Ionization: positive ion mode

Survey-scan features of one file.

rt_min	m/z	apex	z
0.10	130.969	4.6e1	-
0.15	186.956	2.8e1	-
0.17	158.963	7.4e1	-
0.25	186.957	2.4e1	-
0.26	117.939	2.4e1	-
0.28	130.970	4.9e1	-
0.28	145.932	2.8e1	-
0.35	143.960	2.3e1	-
0.39	142.968	1.3e1	-
0.41	128.956	4.1e1	-
0.50	186.962	2.5e1	-
0.53	117.939	2.3e1	-
0.56	258.880	1.3e1	-
0.62	128.955	3.9e1	-
0.63	186.956	2.3e1	-
0.65	158.961	6.4e1	-
0.70	868.750	7.7e1	-
0.70	298.927	5.4e1	-
0.70	116.990	4.8e1	-
0.70	133.003	3.7e1	-
0.70	684.763	3.3e1	-
0.70	186.956	2.4e1	-
0.71	452.873	7.9e1	-
0.71	582.851	7.8e1	-
0.71	496.875	7.7e1	-
0.71	754.798	7.5e1	-
0.71	481.825	6.7e1	-
0.71	752.804	6.0e1	-
0.71	497.871	5.9e1	-
0.71	728.803	5.3e1	-
0.71	784.762	5.3e1	-
0.71	681.766	5.1e1	-
0.71	243.014	4.8e1	-
0.71	185.959	4.8e1	-
0.71	786.743	4.8e1	-
0.71	867.763	4.5e1	-
0.71	841.750	4.3e1	-
0.71	840.769	3.8e1	-
0.71	616.811	3.7e1	-
0.71	354.912	3.1e1	-
0.71	866.754	3.0e1	-
0.71	501.851	2.7e1	-
0.71	897.718	2.6e1	-
0.71	145.945	2.3e1	-
0.71	149.958	2.1e1	-
0.71	925.740	2.1e1	-
0.71	170.069	1.8e1	-
0.72	557.819	7.7e1	-
0.72	869.750	6.9e1	-
0.72	757.775	6.3e1	1
0.72	100.030	6.1e1	-
0.72	445.810	6.1e1	-
0.72	327.883	5.8e1	-
0.72	726.815	5.7e1	-
0.72	110.321	5.6e1	-
0.72	483.821	5.5e1	1
0.72	785.754	5.5e1	-
0.72	301.889	5.0e1	-
0.72	787.751	4.6e1	-
0.72	899.715	4.6e1	-
0.72	698.806	4.5e1	-
0.72	568.808	3.9e1	-
0.72	110.684	3.8e1	-
0.72	984.706	3.4e1	-
0.72	272.943	3.2e1	-
0.72	901.709	3.1e1	-
0.72	815.728	2.7e1	-
0.72	927.735	2.6e1	-
0.72	885.729	2.5e1	-
0.72	635.756	2.1e1	-
0.72	856.747	1.8e1	-
0.72	829.732	1.5e1	-
0.73	451.875	7.2e1	-
0.73	416.849	7.0e1	-
0.73	871.749	5.6e1	-
0.73	123.046	4.5e1	-
0.73	232.922	3.8e1	-
0.73	367.858	3.8e1	-
0.73	115.994	3.5e1	-
0.73	827.726	3.3e1	-
0.73	117.953	3.1e1	-
0.73	152.038	3.1e1	-
0.73	156.018	2.6e1	-
0.73	355.915	1.8e1	-
0.74	141.965	5.6e1	-
0.74	585.849	4.5e1	-
0.74	271.936	3.9e1	-
0.74	794.749	1.4e1	-
0.79	1044.359	7.8e1	-
0.79	1264.221	6.0e1	-
0.79	788.512	5.7e1	-
0.84	350.755	6.0e1	-
0.85	131.057	5.2e1	-
0.86	298.981	3.6e1	-
0.87	203.050	6.1e1	-
0.87	118.090	3.5e1	-
0.89	159.053	5.3e1	-
0.91	120.071	4.4e1	-
0.92	111.048	3.7e1	-
0.93	885.175	7.2e1	-
0.93	1227.263	6.5e1	1
0.93	217.122	5.8e1	-
0.93	1407.794	5.0e1	-
0.93	115.043	3.7e1	-
0.93	175.110	3.0e1	-
0.93	106.054	2.5e1	-
0.94	514.088	7.8e1	-
0.94	219.093	7.3e1	-
0.94	820.191	7.1e1	-
0.94	448.142	5.9e1	-
0.94	136.065	5.9e1	-
0.94	991.227	5.4e1	-
0.94	322.071	5.1e1	-
0.94	337.070	4.2e1	-
0.94	332.125	4.2e1	-
0.94	478.115	4.0e1	-
0.94	360.140	2.4e1	-
0.95	1067.210	7.0e1	-
0.95	381.523	4.6e1	-
0.95	133.062	4.1e1	-
0.96	354.088	4.9e1	-
0.96	673.130	4.7e1	-
0.96	1202.131	4.2e1	-
0.96	836.054	3.9e1	-
0.96	805.116	6.9e1	-
0.96	1583.180	3.1e1	-
0.97	1239.075	6.2e1	-
0.97	537.048	2.6e1	-
0.97	149.063	2.1e1	-
0.97	775.061	2.0e1	-
0.98	169.011	7.3e1	-
0.98	500.999	5.2e1	-
0.98	517.981	4.3e1	-
0.98	624.016	3.5e1	-
0.99	244.983	5.9e1	-
0.99	499.077	5.9e1	1
0.99	169.015	5.4e1	-
0.99	305.127	2.7e1	-
0.99	157.011	2.7e1	-
1.01	212.842	2.4e1	-
1.01	1032.934	2.3e1	-
1.01	305.127	2.7e1	-
1.01	652.885	2.5e1	-
1.01	511.092	1.3e1	-
1.02	165.055	5.3e1	-
1.02	230.989	2.1e1	-
1.02	432.991	1.4e1	-
1.03	994.965	2.7e1	-
1.04	861.055	3.3e1	-
1.05	134.050	4.8e1	-
1.05	123.048	4.0e1	-
1.05	776.057	3.3e1	-
1.05	145.051	2.8e1	-
1.05	743.093	1.4e1	-
1.05	383.516	1.3e1	-
1.06	476.137	6.0e1	-
1.06	366.092	4.1e1	-
1.06	806.123	2.7e1	-
1.06	502.985	1.4e1	-
1.07	396.014	5.3e1	1
1.07	325.093	2.4e1	-
1.07	508.991	2.0e1	-
1.07	524.168	1.7e1	-
1.07	838.059	1.4e1	-
1.07	275.984	5.2e1	-
1.07	354.084	2.3e1	-
1.09	494.980	3.9e1	-
1.09	335.049	2.4e1	-
1.11	210.935	2.7e1	-
1.12	307.054	1.4e1	-
1.13	397.016	2.1e1	-
1.14	494.984	3.2e1	-
1.14	102.060	2.0e1	-
1.14	184.073	1.4e1	-
1.16	277.958	5.0e1	-
1.16	322.953	2.8e1	-
1.16	543.089	2.6e1	-
1.16	324.000	2.1e1	-
1.16	291.007	2.0e1	-
1.17	127.045	2.8e1	-
1.17	118.088	1.3e1	-
1.20	165.055	2.4e1	-
1.21	261.034	2.2e1	-
1.22	230.987	3.1e1	-
1.22	133.059	1.5e1	-
1.23	147.080	3.8e1	-
1.23	127.041	3.1e1	-
1.23	543.095	4.2e1	-
1.23	215.013	2.4e1	-
1.24	490.149	3.2e1	-
1.24	150.060	1.3e1	-
1.25	362.977	2.7e1	-
1.27	396.019	3.5e1	-
1.27	589.032	2.0e1	-
1.28	147.075	2.6e1	-
1.28	102.061	2.2e1	-
1.28	113.968	1.5e1	-
1.29	247.034	4.6e1	-
1.29	127.045	2.7e1	-
1.29	463.029	2.3e1	-
1.31	127.041	2.6e1	-
1.31	589.046	1.7e1	-
1.32	514.091	6.5e1	-
1.33	136.062	3.0e1	-
1.33	169.011	1.7e1	-
1.34	161.094	5.5e1	-
1.34	219.090	4.8e1	-
1.34	115.045	2.5e1	-
1.34	101.031	1.5e1	-
1.34	588.014	1.5e1	-
1.37	393.970	1.9e1	-
1.38	494.975	1.8e1	-
1.38	113.968	1.6e1	-
1.39	247.035	3.7e1	-
1.39	275.985	2.9e1	-
1.41	484.076	1.6e1	-
1.42	407.972	1.8e1	-
1.43	277.019	6.3e1	-
1.43	115.041	1.7e1	-
1.44	123.051	4.8e1	-
1.44	134.048	2.3e1	-
1.45	152.059	1.3e1	-
1.45	133.035	7.8e1	-
1.47	329.922	1.3e1	-
1.50	148.062	4.7e1	-
1.50	307.071	1.8e1	-
1.51	141.020	6.4e1	-
1.51	125.027	7.1e1	-
1.51	405.959	6.9e1	-
1.51	462.942	5.9e1	-
1.51	140.010	1.4e1	-
1.52	143.037	5.8e1	-
1.53	157.015	4.9e1	-
1.53	248.022	3.0e1	-
1.53	189.122	2.5e1	-
1.53	591.057	1.3e1	-
1.54	230.987	6.6e1	-
1.54	277.027	4.1e1	-
1.54	589.022	3.7e1	-
1.54	263.951	2.9e1	-
1.54	314.958	1.9e1	-
1.54	425.990	1.5e1	-
1.55	111.011	5.7e1	-
1.55	261.046	4.8e1	-
1.55	147.031	3.2e1	-
1.55	451.957	2.8e1	-
1.56	189.037	1.5e1	-
1.57	229.149	6.0e1	-
1.61	143.957	1.3e1	-
1.63	348.054	2.4e1	-
1.64	211.957	1.5e1	-
1.65	228.964	3.6e1	-
1.66	524.159	2.9e1	-
1.67	256.123	4.8e1	-
1.67	130.973	3.2e1	-
1.67	158.961	2.9e1	-
1.67	166.064	2.6e1	-
1.70	365.089	4.2e1	-
1.70	322.071	1.9e1	-
1.70	157.010	1.3e1	-
1.71	130.969	2.1e1	-
1.74	128.956	2.4e1	-
1.81	141.962	4.7e1	-
1.82	124.053	4.8e1	-
1.82	524.157	4.1e1	-
1.82	121.070	3.7e1	-
1.82	212.054	1.2e1	-
1.83	538.088	5.2e1	-
1.83	556.103	2.4e1	-
1.83	278.556	2.2e1	-
1.83	338.080	1.6e1	-
1.84	420.159	1.8e1	-
1.84	343.977	1.6e1	-
1.84	387.978	1.9e1	-
1.84	344.984	1.4e1	-
1.84	115.040	1.3e1	-
1.85	267.049	4.5e1	-
1.86	245.072	7.0e1	-
1.86	113.971	2.4e1	-
1.87	104.118	1.4e1	-
1.88	387.965	1.3e1	-
1.89	205.118	2.1e1	-
1.89	269.149	6.2e1	-
1.89	381.054	3.0e1	-
1.89	128.958	2.1e1	-
1.90	147.045	6.9e1	-
1.90	298.550	5.7e1	-
1.90	166.059	5.4e1	-
1.90	119.053	3.8e1	-
1.90	275.551	3.3e1	-
1.91	241.149	6.7e1	-
1.91	113.967	2.8e1	-
1.91	299.062	2.0e1	-
1.94	170.041	4.8e1	-
1.94	142.053	3.5e1	-
1.94	189.124	3.3e1	-
1.94	130.973	3.1e1	-
1.95	170.046	6.5e1	-
1.95	169.015	5.2e1	-
1.97	141.965	3.5e1	-
1.98	695.085	4.1e1	-
1.99	633.120	4.9e1	-
1.99	668.027	3.1e1	-
1.99	615.120	3.0e1	-
1.99	130.052	1.8e1	-
2.00	247.123	3.1e1	-
2.00	121.066	2.1e1	-
2.05	116.073	2.1e1	-
2.05	133.110	5.9e1	-
2.07	285.087	3.5e1	-
2.07	193.124	1.5e1	-
2.08	137.050	3.6e1	-
2.11	158.964	5.3e1	-
2.11	141.962	4.4e1	-
2.11	288.183	1.4e1	-
2.12	141.959	4.3e1	-
2.13	113.968	5.1e1	-
2.14	334.144	7.0e1	-
2.15	130.054	1.3e1	-
2.16	251.102	1.8e1	-
2.16	307.068	2.0e1	-
2.18	478.081	4.1e1	-
2.19	114.975	1.3e1	-
2.20	136.066	1.5e1	-
2.21	261.135	6.8e1	-
2.21	175.084	1.9e1	-
2.22	203.075	3.9e1	-
2.22	568.093	5.8e1	-
2.22	481.074	3.3e1	-
2.25	158.962	6.4e1	-
2.26	111.026	1.4e1	-
2.28	160.076	2.1e1	-
2.28	206.104	1.8e1	-
2.29	203.136	4.5e1	-
2.29	323.057	2.2e1	-
2.29	166.083	1.7e1	-
2.31	296.104	2.1e1	-
2.33	388.191	2.6e1	-
2.33	356.001	2.1e1	-
2.33	109.030	1.5e1	-
2.33	538.086	7.9e1	1
2.33	130.967	3.4e1	-
2.33	141.056	1.3e1	-
2.36	141.960	4.9e1	-
2.36	283.118	4.6e1	-
2.37	130.970	3.8e1	-
2.39	139.031	1.6e1	-
2.40	186.954	2.3e1	-
2.41	111.020	1.3e1	-
2.42	145.929	1.3e1	-
2.44	128.955	3.8e1	-
2.44	328.179	3.2e1	-
2.44	535.093	2.2e1	-
2.45	158.964	6.8e1	-
2.47	554.924	1.2e1	-
2.49	417.216	2.7e1	-
2.52	116.076	2.0e1	-
2.52	452.141	1.7e1	-
2.54	279.092	4.1e1	-
2.56	107.051	1.3e1	-
2.59	158.962	7.2e1	-
2.59	188.033	3.1e1	-
2.59	745.308	3.0e1	-
2.60	130.969	4.3e1	-
2.60	137.062	6.0e1	-
2.60	379.138	4.7e1	-
2.61	434.131	5.3e1	-
2.61	114.973	1.5e1	-
2.62	111.026	1.7e1	-
2.63	368.082	7.0e1	-
2.63	206.045	2.8e1	-
2.64	353.064	2.2e1	-
2.66	169.050	3.9e1	-
2.67	203.136	7.7e1	-
2.67	382.154	4.8e1	-
2.67	155.035	3.0e1	-
2.67	195.118	1.7e1	-
2.68	433.166	1.3e1	-
2.69	128.953	3.4e1	-
2.71	123.047	2.1e1	-
2.71	202.103	5.1e1	-
2.73	441.121	2.6e1	-
2.75	132.105	1.3e1	-
2.76	177.055	1.3e1	-
2.77	130.972	3.7e1	-
2.79	229.114	2.0e1	-
2.80	243.126	2.9e1	-
2.80	158.078	1.9e1	-
2.81	308.080	5.4e1	-
2.82	128.954	4.7e1	-
2.84	111.026	2.0e1	-
2.86	219.052	3.5e1	-
2.89	189.120	3.9e1	-
2.91	141.962	3.4e1	-
2.92	235.138	7.7e1	-
2.93	186.956	2.2e1	-
2.93	344.174	1.4e1	-
2.93	130.970	4.7e1	-
2.94	243.129	4.9e1	-
2.94	335.096	4.2e1	-
